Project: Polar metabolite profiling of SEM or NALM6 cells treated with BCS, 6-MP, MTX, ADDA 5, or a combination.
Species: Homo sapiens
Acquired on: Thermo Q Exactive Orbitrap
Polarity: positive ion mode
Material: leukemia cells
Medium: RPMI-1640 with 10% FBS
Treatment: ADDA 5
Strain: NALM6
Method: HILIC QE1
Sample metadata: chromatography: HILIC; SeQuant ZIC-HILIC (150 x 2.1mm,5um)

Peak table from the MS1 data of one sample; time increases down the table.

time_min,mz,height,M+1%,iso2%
7.46,133.062,1.4e5,-,-
7.46,312.092,1.4e5,-,-
7.48,72.068,4.7e5,-,-
7.54,124.093,4.2e5,-,-
7.54,258.218,1.5e5,-,-
7.56,285.046,4.0e5,-,-
7.56,124.096,2.4e5,-,-
7.56,287.043,2.1e5,-,-
7.56,131.085,1.5e5,-,-
7.59,336.052,6.2e5,-,-
7.59,177.043,5.8e5,-,-
7.59,179.040,5.5e5,-,-
7.59,256.094,3.9e5,-,-
7.59,159.051,3.1e5,-,-
7.59,256.104,3.0e5,-,-
7.59,135.095,3.0e5,-,-
7.59,314.107,2.3e5,-,-
7.59,335.037,1.9e5,-,-
7.59,197.055,1.6e5,-,-
7.59,199.060,1.5e5,-,-
7.59,385.051,1.5e5,-,-
7.59,86.096,1.4e5,-,-
7.59,270.148,1.2e5,-,-
7.59,71.073,1.2e5,-,-
7.59,240.099,1.1e5,-,-
7.59,91.724,9.0e4,-,-
7.59,87.055,8.1e4,-,-
7.62,124.125,2.4e5,-,-
7.62,202.108,1.5e5,-,-
7.62,197.103,1.1e5,-,-
7.62,97.039,9.4e4,-,-
7.62,124.101,8.5e4,-,-
7.64,132.071,5.8e5,-,-
7.64,377.166,4.5e5,-,-
7.64,721.506,4.1e5,-,-
7.64,159.076,3.8e5,-,-
7.64,363.070,3.3e5,-,-
7.64,143.056,3.0e5,-,-
7.64,257.999,2.9e5,-,-
7.64,432.143,2.6e5,-,-
7.64,132.083,2.4e5,-,-
7.64,581.992,2.2e5,-,-
7.64,370.167,2.1e5,-,-
7.64,247.087,1.9e5,-,-
7.64,251.123,1.8e5,-,-
7.64,178.122,1.8e5,-,-
7.64,384.093,1.7e5,-,-
7.64,115.123,1.6e5,-,-
7.64,338.157,1.6e5,-,-
7.64,746.603,1.5e5,-,-
7.64,405.208,1.5e5,-,-
7.64,132.036,1.5e5,-,-
7.64,663.452,1.4e5,-,-
7.64,178.159,1.2e5,-,-
7.64,454.119,1.1e5,-,-
7.64,162.055,1.1e5,-,-
7.64,118.065,9.5e4,-,-
7.64,150.055,8.9e4,-,-
7.64,237.195,8.6e4,-,-
7.64,290.269,8.5e4,-,-
7.64,88.021,7.0e4,-,-
7.67,309.128,5.7e5,-,-
7.67,293.086,5.5e5,-,-
7.67,189.196,4.2e5,-,-
7.67,141.999,3.6e5,-,-
7.67,129.066,3.6e5,-,-
7.67,258.132,3.3e5,-,-
7.67,355.067,3.2e5,-,-
7.67,358.114,3.1e5,-,-
7.67,211.018,3.1e5,-,-
7.67,284.106,3.0e5,-,-
7.67,372.093,2.4e5,-,-
7.67,362.083,2.2e5,-,-
7.67,345.076,1.8e5,-,-
7.67,410.373,1.8e5,-,-
7.67,436.222,1.4e5,-,-
7.67,428.384,1.4e5,-,-
7.67,271.093,1.3e5,-,-
7.67,229.081,1.3e5,-,-
7.67,390.059,1.2e5,-,-
7.67,431.079,1.2e5,-,-
7.67,172.133,1.0e5,-,-
7.67,330.336,9.7e4,-,-
7.67,419.112,9.1e4,-,-
7.67,147.080,7.8e4,-,-
7.70,125.092,1.7e5,-,-
7.70,85.076,7.7e4,-,-
7.72,188.128,6.9e4,-,-
7.75,82.052,2.2e5,-,-
7.75,249.119,1.4e5,-,-
7.75,229.199,1.3e5,-,-
7.75,107.060,9.4e4,-,-
7.75,286.097,7.1e4,-,-
7.78,345.056,3.8e5,-,-
7.78,213.047,2.5e5,-,-
7.78,194.052,9.8e4,-,-
7.80,155.045,4.5e5,-,-
7.80,272.076,4.5e5,-,-
7.80,113.034,3.2e5,-,-
7.80,99.068,1.4e5,-,-
7.80,204.050,1.4e5,-,-
7.80,367.038,1.3e5,-,-
7.80,234.076,1.1e5,-,-
7.83,419.081,4.4e5,25,-
7.83,285.094,4.3e5,-,-
7.83,312.114,3.8e5,-,-
7.83,379.086,2.4e5,-,-
7.83,72.081,1.6e5,-,-
7.83,396.113,1.5e5,-,-
7.83,370.051,1.4e5,-,-
7.83,680.478,1.4e5,-,-
7.83,352.320,1.4e5,-,-
7.83,401.068,1.2e5,-,-
7.83,391.086,1.2e5,-,-
7.83,157.133,1.2e5,-,-
7.83,301.139,1.1e5,-,-
7.83,248.034,1.0e5,-,-
7.83,150.026,1.0e5,-,-
7.83,119.045,9.6e4,-,-
7.83,214.180,8.9e4,-,-
7.86,706.009,6.1e5,33,19
7.86,113.107,3.8e5,-,-
7.86,228.110,2.8e5,-,-
7.86,444.379,2.8e5,42,-
7.86,198.149,1.5e5,-,-
7.86,412.389,1.3e5,-,-
7.86,337.135,1.3e5,-,-
7.86,182.165,1.1e5,-,-
7.86,223.092,1.0e5,-,-
7.86,192.039,1.0e5,-,-
7.86,186.095,8.7e4,-,-
7.86,810.598,8.4e4,-,-
7.86,260.185,8.3e4,-,-
7.86,143.154,7.7e4,-,-
7.86,452.246,7.3e4,-,-
7.89,111.091,6.2e5,-,-
7.89,147.069,5.1e5,-,-
7.89,518.256,4.9e5,36,-
7.89,380.167,4.6e5,-,-
7.89,435.219,3.5e5,-,-
7.89,119.089,2.5e5,-,-
7.89,195.122,2.5e5,-,-
7.89,461.358,2.5e5,-,-
7.89,386.162,1.9e5,-,-
7.89,332.561,1.8e5,-,-
7.89,239.148,1.7e5,-,-
7.89,461.206,1.6e5,-,-
7.89,164.066,1.1e5,-,-
7.89,237.163,9.6e4,-,-
7.89,244.088,7.3e4,-,-
7.89,164.143,6.8e4,-,-
7.91,686.097,4.7e5,-,-
7.91,169.985,3.2e5,-,-
7.91,73.790,3.0e5,-,-
7.91,420.331,2.8e5,-,-
7.91,243.097,2.6e5,-,-
7.91,73.789,2.1e5,-,-
7.91,582.989,2.0e5,-,-
7.91,542.068,1.8e5,-,-
7.91,191.040,1.7e5,-,-
7.91,138.091,1.6e5,-,-
7.91,150.127,1.5e5,-,-
7.91,144.138,1.4e5,-,-
7.91,378.169,1.4e5,-,-
7.91,428.036,1.3e5,-,-
7.91,151.047,1.3e5,-,-
7.91,370.273,1.2e5,-,-
7.91,354.227,1.1e5,-,-
7.91,234.148,1.1e5,-,-
7.91,158.117,8.5e4,-,-
7.91,73.901,7.8e4,-,-
7.91,282.116,7.4e4,-,-
7.94,330.336,1.1e5,-,-
7.94,290.240,1.1e5,-,-
7.97,172.141,1.1e5,-,-
7.97,199.144,1.1e5,-,-
7.99,212.055,1.0e5,-,-
7.99,154.061,7.3e4,-,-
8.02,221.003,1.9e5,-,-
8.02,106.086,1.6e5,-,-
8.02,165.066,1.1e5,-,-
8.02,177.065,1.0e5,-,-
8.02,195.076,8.3e4,-,-
8.02,124.072,7.7e4,-,-
8.05,251.036,6.1e5,-,-
8.05,222.060,5.9e5,-,-
8.05,131.047,4.6e5,-,-
8.05,167.048,3.8e5,-,-
8.05,143.056,2.9e5,-,-
8.05,108.011,2.4e5,-,-
8.05,398.033,2.3e5,-,-
8.05,127.021,1.6e5,-,-
8.05,351.103,1.4e5,-,-
8.05,153.029,1.4e5,-,-
8.05,174.127,1.2e5,-,-
8.05,143.048,1.2e5,-,-
8.05,403.118,1.1e5,-,-
8.05,187.071,8.3e4,-,-
8.05,141.029,7.6e4,-,-
8.07,322.076,6.5e5,-,-
